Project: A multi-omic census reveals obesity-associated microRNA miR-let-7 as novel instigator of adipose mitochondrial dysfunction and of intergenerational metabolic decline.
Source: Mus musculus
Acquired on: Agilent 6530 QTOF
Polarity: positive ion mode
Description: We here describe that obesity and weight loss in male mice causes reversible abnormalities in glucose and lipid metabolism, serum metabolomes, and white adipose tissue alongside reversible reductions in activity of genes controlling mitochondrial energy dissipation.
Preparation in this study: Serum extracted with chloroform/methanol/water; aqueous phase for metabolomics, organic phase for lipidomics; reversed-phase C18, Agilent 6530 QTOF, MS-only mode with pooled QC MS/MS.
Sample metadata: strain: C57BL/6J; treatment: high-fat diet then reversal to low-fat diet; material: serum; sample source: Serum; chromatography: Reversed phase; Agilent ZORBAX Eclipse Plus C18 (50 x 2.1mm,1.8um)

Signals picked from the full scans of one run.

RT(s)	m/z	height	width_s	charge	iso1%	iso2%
93	236.996	1.1e3	4	-	-	-
93	201.087	8.7e2	2	-	-	-
93	157.011	6.9e2	4	-	-	-
93	162.076	2.7e3	4	-	-	-
93	315.134	1.5e3	3	-	-	-
93	206.043	1.3e3	1	-	-	-
93	242.157	8.5e2	5	-	-	-
93	139.001	7.1e2	3	-	-	-
94	169.043	1.7e3	9	-	-	-
94	213.124	1.4e3	2	-	-	-
94	237.000	1.2e3	7	-	-	-
94	107.088	7.7e2	12	-	-	-
94	184.986	6.9e2	2	-	-	-
94	156.066	2.1e3	5	-	-	-
94	130.526	8.6e2	8	-	-	-
94	155.047	8.6e2	5	-	-	-
94	123.062	8.3e2	3	-	-	-
94	209.129	7.2e2	2	-	-	-
94	164.087	7.1e2	4	-	-	-
94	80.948	6.8e2	9	-	-	-
94	227.007	6.8e2	3	-	-	-
94	172.957	2.9e3	10	-	-	-
94	98.985	1.7e3	9	-	-	-
94	179.993	8.8e2	6	-	-	-
94	123.065	8.5e2	2	-	-	-
94	195.993	7.8e2	4	-	-	-
95	151.034	8.6e2	2	-	-	-
95	194.119	7.8e2	3	-	-	-
95	131.930	1.6e3	10	-	-	-
95	194.118	1.1e3	12	-	-	-
95	128.069	8.6e2	11	-	-	-
95	154.968	8.5e2	3	-	-	-
95	170.021	7.9e2	5	-	-	-
95	167.019	7.6e2	4	-	-	-
95	139.964	7.1e2	7	-	-	-
95	775.212	3.5e3	3	1	36	22
95	174.034	2.1e3	8	-	-	-
95	797.194	9.9e2	3	-	-	-
95	179.990	9.6e2	5	-	-	-
95	262.123	8.9e2	3	-	-	-
95	60.046	8.6e2	6	-	-	-
95	265.023	7.8e2	5	-	-	-
96	206.047	1.4e3	4	-	-	-
96	202.028	1.8e3	7	-	-	-
96	661.326	1.7e3	3	-	-	-
96	158.963	1.5e3	6	-	-	-
96	359.068	1.3e3	4	-	-	-
96	115.041	1.2e3	3	-	-	-
96	402.126	1.1e3	2	-	-	-
96	185.038	9.2e2	8	-	-	-
96	161.001	7.9e2	3	-	-	-
96	220.122	7.0e2	2	-	-	-
96	208.154	4.2e3	2	1	14	-
96	331.167	3.7e3	3	1	14	-
96	136.048	2.3e3	3	-	-	-
96	325.018	1.8e3	3	-	-	-
96	345.001	1.7e3	3	-	-	-
96	511.126	1.6e3	2	-	-	-
96	198.100	1.5e3	5	-	-	-
96	329.032	1.2e3	3	-	-	-
96	116.104	1.2e3	2	-	-	-
96	380.108	7.7e2	3	-	-	-
96	85.029	7.5e2	9	-	-	-
97	162.529	2.4e3	3	-	-	-
97	133.051	1.8e3	4	-	-	-
97	334.974	1.6e3	3	-	-	-
97	137.048	1.3e3	6	-	-	-
97	533.109	1.2e3	2	-	-	-
97	513.108	1.1e3	2	-	-	-
97	289.045	1.1e3	3	-	-	-
97	306.152	7.6e2	3	-	-	-
97	327.017	7.3e2	3	-	-	-
97	348.071	6.9e2	3	-	-	-
97	180.101	1.3e3	2	-	-	-
97	102.053	8.2e2	6	-	-	-
97	543.061	7.7e2	3	-	-	-
97	105.055	2.2e3	2	-	-	-
97	366.117	1.2e3	2	-	-	-
98	190.072	4.2e3	3	-	-	-
98	326.122	1.4e3	4	-	-	-
98	186.075	1.1e3	10	-	-	-
98	419.317	7.9e2	16	-	-	-
98	151.040	1.0e3	4	-	-	-
98	123.056	8.3e2	4	-	-	-
98	186.078	1.1e3	3	-	-	-
98	154.968	1.0e3	3	-	-	-
98	163.058	7.0e2	5	-	-	-
99	314.132	1.6e3	3	-	-	-
99	174.954	1.1e3	11	-	-	-
99	185.982	7.1e2	3	-	-	-
99	158.966	2.1e3	3	-	-	-
99	378.136	8.6e2	3	-	-	-
99	304.136	2.1e3	4	-	-	-
99	273.156	9.6e2	4	-	-	-
99	265.022	8.4e2	2	-	-	-
99	84.960	8.3e2	10	-	-	-
99	173.077	7.8e2	3	-	-	-
100	145.049	2.2e3	18	-	-	-
100	383.099	1.1e3	3	-	-	-
100	456.236	1.1e3	1	-	-	-
100	322.127	1.4e3	4	-	-	-
100	292.120	1.1e3	4	-	-	-
100	169.040	9.3e2	2	-	-	-
100	110.010	1.1e3	4	-	-	-
101	245.159	1.6e3	2	-	-	-
101	195.994	7.9e2	6	-	-	-
101	109.075	7.7e2	5	-	-	-
101	226.046	3.3e3	4	-	-	-
101	453.051	2.5e3	2	-	-	-
101	192.122	1.8e3	3	-	-	-
101	230.157	1.3e3	6	-	-	-
101	224.128	1.2e3	17	-	-	-
102	233.114	1.9e3	4	-	-	-
102	282.006	1.8e3	3	-	-	-
102	568.188	1.6e3	2	1	36	-
102	144.065	1.4e3	3	-	-	-
102	266.037	1.1e3	3	-	-	-
102	148.050	8.2e2	1	-	-	-
102	109.070	7.2e2	2	-	-	-
102	147.072	3.9e3	5	-	-	-
102	107.050	3.2e3	3	-	-	-
102	132.079	2.9e3	2	-	-	-
102	220.038	2.6e3	2	-	-	-
102	95.049	2.0e3	3	-	-	-
102	582.176	1.9e3	2	-	-	-
102	598.149	1.9e3	2	-	-	-
102	749.261	1.1e3	2	-	-	-
102	455.055	1.1e3	2	-	-	-
102	590.168	8.1e2	2	-	-	-
102	124.085	7.8e2	7	-	-	-
102	620.131	7.4e2	2	-	-	-
102	77.039	2.7e3	3	-	-	-
102	112.051	2.3e3	3	-	-	-
102	271.978	1.6e3	3	-	-	-
102	296.065	1.5e3	2	-	-	-
102	417.072	1.5e3	2	1	37	-
102	401.102	1.1e3	3	-	-	-
102	385.137	8.8e2	2	-	-	-
102	108.080	6.9e2	3	-	-	-
103	280.091	4.2e3	3	-	-	-
103	227.062	1.1e3	5	-	-	-
103	250.056	7.3e2	3	-	-	-
103	258.107	1.8e3	3	-	-	-
103	163.062	7.6e2	6	-	-	-
104	117.056	9.7e2	2	-	-	-
104	353.133	2.7e3	2	-	-	-
104	186.073	1.2e3	2	-	-	-
104	113.031	1.2e3	4	-	-	-
104	336.116	7.4e2	3	-	-	-
105	130.007	2.0e3	17	-	-	-
105	154.969	8.7e2	7	-	-	-
105	120.067	8.3e2	2	-	-	-
105	125.987	3.4e3	16	-	-	-
105	167.013	1.2e3	13	-	-	-
105	156.059	1.2e3	3	-	-	-
105	305.095	9.1e2	3	-	-	-
105	205.037	9.0e2	3	-	-	-
105	151.036	7.8e2	5	-	-	-
105	81.937	7.3e2	8	-	-	-
105	185.038	6.8e2	4	-	-	-
105	158.962	2.2e3	9	-	-	-
105	208.062	1.3e3	3	-	-	-
105	206.101	1.1e3	3	-	-	-
105	116.977	1.0e3	6	-	-	-
105	175.121	8.8e2	1	-	-	-
105	130.524	7.6e2	4	-	-	-
105	307.583	7.5e2	5	-	-	-
105	223.996	6.8e2	2	-	-	-
106	228.083	1.9e3	2	-	-	-
106	179.991	1.8e3	8	-	-	-
106	144.060	1.1e3	3	-	-	-
106	130.966	8.0e2	3	-	-	-
106	265.019	7.9e2	4	-	-	-
106	133.927	7.4e2	4	-	-	-
106	89.507	3.5e3	6	-	-	-
106	194.118	2.3e3	3	-	-	-
106	97.969	2.0e3	16	-	-	-
106	103.041	1.2e3	4	-	-	-
106	146.072	1.1e3	4	-	-	-
106	107.089	8.2e2	3	-	-	-
106	169.042	7.8e2	4	-	-	-
106	221.092	2.8e3	4	-	-	-
106	81.521	1.8e3	9	-	-	-
107	102.013	2.7e3	13	-	-	-
107	178.123	9.4e2	17	-	-	-
107	316.116	8.6e2	2	-	-	-
107	130.526	8.1e2	5	-	-	-
107	195.995	7.7e2	3	-	-	-
107	307.588	7.2e2	3	-	-	-
107	147.110	1.3e3	3	-	-	-
107	122.963	9.9e2	15	-	-	-
107	180.990	8.1e2	6	-	-	-
107	222.101	6.9e2	2	-	-	-
107	144.064	1.5e3	11	-	-	-
107	186.073	8.7e2	3	-	-	-
107	139.967	7.0e2	4	-	-	-
108	174.959	1.0e3	2	-	-	-
108	69.071	1.2e3	3	-	-	-
108	457.125	7.4e2	3	-	-	-
109	304.047	2.7e3	4	-	-	-
109	174.123	2.5e3	3	-	-	-
109	159.028	1.0e3	3	-	-	-
109	536.276	8.4e2	2	-	-	-
109	156.042	8.3e2	3	-	-	-
109	221.998	8.3e2	4	-	-	-
109	441.144	7.4e2	3	-	-	-
109	403.190	7.3e2	3	-	-	-
109	176.066	2.2e3	3	-	-	-
109	435.142	2.2e3	2	-	-	-
109	392.115	1.9e3	3	-	-	-
109	427.164	1.5e3	3	-	-	-
109	419.169	1.4e3	3	-	-	-
109	414.092	1.3e3	3	-	-	-
109	115.075	1.1e3	2	-	-	-
109	263.074	1.0e3	4	-	-	-
109	613.163	7.9e2	3	-	-	-
109	523.206	7.8e2	3	-	-	-
109	355.089	7.6e2	3	-	-	-
109	291.101	7.6e2	3	-	-	-
109	434.135	7.0e2	2	-	-	-
109	326.031	1.8e3	3	-	-	-
109	353.092	1.6e3	2	-	-	-
109	55.019	1.1e3	3	-	-	-
109	405.180	1.0e3	3	-	-	-
109	302.047	9.1e2	4	-	-	-
109	415.095	7.2e2	3	-	-	-
110	119.034	2.4e3	4	-	-	-
110	73.029	2.2e3	3	-	-	-
110	289.974	2.1e3	4	-	-	-
110	259.029	1.9e3	4	-	-	-
110	175.117	1.6e3	6	-	-	-
110	303.012	1.4e3	4	-	-	-
110	145.051	1.3e3	2	-	-	-
110	344.122	1.1e3	1	-	-	-
110	408.005	1.1e3	3	-	-	-
110	243.978	1.1e3	3	-	-	-
110	406.106	1.0e3	2	-	-	-
110	111.014	7.8e2	5	-	-	-
110	141.016	4.0e3	3	-	-	-
110	379.046	3.4e3	4	-	-	-
110	113.964	1.9e3	10	-	-	-
110	136.061	1.6e3	2	-	-	-
110	281.022	1.5e3	4	-	-	-
110	296.991	1.3e3	4	-	-	-
110	255.002	2.8e3	4	1	21	27
110	401.031	7.0e2	2	-	-	-
111	353.019	1.7e3	3	-	-	-
111	90.505	1.3e3	6	-	-	-
111	312.964	8.9e2	5	-	-	-
111	212.984	8.7e2	3	-	-	-
111	230.157	7.8e2	8	-	-	-
111	337.043	7.7e2	3	-	-	-
111	330.999	7.0e2	5	-	-	-
111	147.107	1.5e3	3	-	-	-
111	182.030	1.5e3	5	-	-	-
111	211.985	1.3e3	4	-	-	-
111	178.971	9.8e2	4	-	-	-
111	146.080	7.4e2	4	-	-	-
111	156.064	7.0e2	4	-	-	-
111	198.007	2.4e3	6	-	-	-
111	156.981	2.0e3	6	-	-	-
112	230.025	2.0e3	7	-	-	-
112	186.077	1.1e3	4	-	-	-
112	121.139	3.8e3	15	-	-	-
112	169.059	2.8e3	3	-	-	-
112	188.998	2.4e3	3	-	-	-
112	238.980	9.3e2	4	-	-	-
112	230.982	8.2e2	4	-	-	-
112	456.236	7.6e2	1	-	-	-
112	147.077	3.6e3	4	-	-	-
112	262.035	1.0e3	2	-	-	-
113	361.138	2.7e3	4	1	24	-
113	129.066	1.7e3	3	-	-	-
113	348.141	1.7e3	2	-	-	-
113	154.048	4.2e3	3	-	-	-
113	316.137	3.6e3	4	-	-	-
113	158.962	1.8e3	4	-	-	-
113	179.990	1.2e3	3	-	-	-
113	126.018	1.0e3	4	-	-	-
113	119.089	9.4e2	8	-	-	-
113	90.056	3.4e3	3	-	-	-
113	110.010	8.3e2	7	-	-	-
114	213.073	8.1e2	3	-	-	-
114	210.114	7.6e2	2	-	-	-
114	61.008	2.7e3	4	-	-	-
114	241.154	1.9e3	14	-	-	-
114	307.084	1.5e3	10	-	-	-
114	147.108	1.5e3	4	-	-	-
114	119.036	1.4e3	4	-	-	-
114	219.044	9.3e2	2	-	-	-
115	178.122	1.1e3	11	-	-	-
115	225.001	9.0e2	3	-	-	-
115	142.959	8.8e2	3	-	-	-
115	189.009	2.2e3	3	-	-	-
115	105.054	2.2e3	3	-	-	-
115	351.089	2.2e3	3	-	-	-
115	188.051	1.1e3	5	-	-	-
115	43.019	1.0e3	4	-	-	-
115	204.978	8.7e2	3	-	-	-
115	139.962	8.1e2	7	-	-	-
115	243.021	7.7e2	3	-	-	-
115	337.109	4.0e3	2	-	-	-
115	145.049	3.1e3	4	-	-	-
115	241.026	2.9e3	4	-	-	-
115	247.047	2.8e3	3	-	-	-
115	261.028	1.2e3	3	-	-	-
115	216.045	1.2e3	5	-	-	-
115	184.029	9.8e2	4	-	-	-
115	263.019	7.9e2	5	-	-	-
115	164.993	7.2e2	3	-	-	-
115	323.071	7.0e2	4	-	-	-
116	127.037	4.0e3	3	-	-	-
116	200.000	3.6e3	3	-	-	-
116	175.017	2.4e3	4	-	-	-
116	275.048	1.5e3	2	-	-	-
116	185.041	1.1e3	4	-	-	-
116	293.048	9.0e2	3	-	-	-
116	69.034	9.0e2	4	-	-	-
116	198.004	8.2e2	3	-	-	-
116	285.002	7.7e2	2	-	-	-
116	441.293	7.1e2	5	-	-	-
116	88.048	8.8e2	2	-	-	-
116	203.973	8.2e2	3	-	-	-
116	123.053	8.0e2	3	-	-	-
116	142.955	7.2e2	11	-	-	-
116	200.087	1.8e3	2	-	-	-
116	455.091	1.2e3	2	-	-	-
117	167.016	7.8e2	4	-	-	-
117	215.016	7.1e2	4	-	-	-
117	198.076	2.7e3	2	-	-	-
117	89.507	2.4e3	7	-	-	-
117	72.937	8.0e2	5	-	-	-
117	135.003	7.6e2	6	-	-	-
117	419.312	7.9e2	7	-	-	-
118	158.079	1.1e3	3	-	-	-
118	315.148	7.5e2	2	-	-	-
118	353.096	1.6e3	3	-	-	-
118	156.043	1.3e3	4	-	-	-
118	329.140	7.8e2	4	-	-	-
118	156.071	7.0e2	2	-	-	-
119	176.067	3.5e3	4	-	-	-
119	448.211	2.5e3	3	1	30	-
119	549.343	1.8e3	3	-	-	-
119	317.119	1.5e3	2	-	-	-
119	440.231	1.5e3	3	-	-	-
119	363.122	1.1e3	3	-	-	-
119	285.176	7.9e2	3	-	-	-
119	175.121	7.4e2	2	-	-	-
119	232.027	2.6e3	5	-	-	-
119	418.250	2.2e3	3	1	24	-
119	432.237	2.2e3	3	-	-	-
119	470.192	1.5e3	2	1	36	-
119	333.162	1.1e3	4	-	-	-
119	366.133	8.6e2	3	-	-	-
119	219.025	7.1e2	3	-	-	-
119	504.258	2.1e3	3	1	26	-
120	203.053	3.6e3	9	-	-	-
120	130.046	1.1e3	3	-	-	-
120	349.109	1.0e3	2	-	-	-
120	223.991	8.3e2	6	-	-	-
120	175.119	7.5e2	6	-	-	-
120	110.013	7.3e2	3	-	-	-
120	251.065	2.0e3	3	-	-	-
121	162.110	7.7e2	2	-	-	-
121	113.034	2.5e3	3	-	-	-
121	193.097	1.4e3	4	-	-	-
121	252.634	9.7e2	4	-	-	-
121	364.121	8.2e2	3	-	-	-
121	178.124	6.9e2	1	-	-	-
122	117.053	1.3e3	3	-	-	-
122	99.045	1.1e3	4	-	-	-
122	428.078	4.1e3	3	-	-	-
122	117.056	1.2e3	5	-	-	-
122	296.161	8.3e2	6	-	-	-
122	123.055	7.3e2	11	-	-	-
123	174.122	8.1e2	3	-	-	-
123	130.525	9.8e2	3	-	-	-
124	223.069	2.2e3	3	-	-	-
124	104.106	1.1e3	9	-	-	-
124	207.985	7.8e2	5	-	-	-
124	196.096	1.0e3	3	-	-	-
124	198.097	8.0e2	4	-	-	-
124	136.056	2.0e3	4	-	-	-
124	269.105	9.9e2	5	-	-	-
125	186.074	1.3e3	6	-	-	-
125	139.963	9.4e2	5	-	-	-
125	163.057	9.3e2	2	-	-	-
125	195.995	8.5e2	9	-	-	-
125	90.508	8.3e2	4	-	-	-
125	442.100	7.4e2	4	-	-	-
125	135.002	6.9e2	7	-	-	-
125	146.072	6.8e2	4	-	-	-
125	147.110	9.3e2	4	-	-	-
125	263.074	8.4e2	6	-	-	-
125	694.142	7.9e2	6	-	-	-
125	184.054	1.2e3	3	-	-	-
125	105.053	1.0e3	3	-	-	-
125	273.157	9.2e2	4	-	-	-
125	241.026	8.9e2	3	-	-	-
126	87.044	2.0e3	4	-	-	-
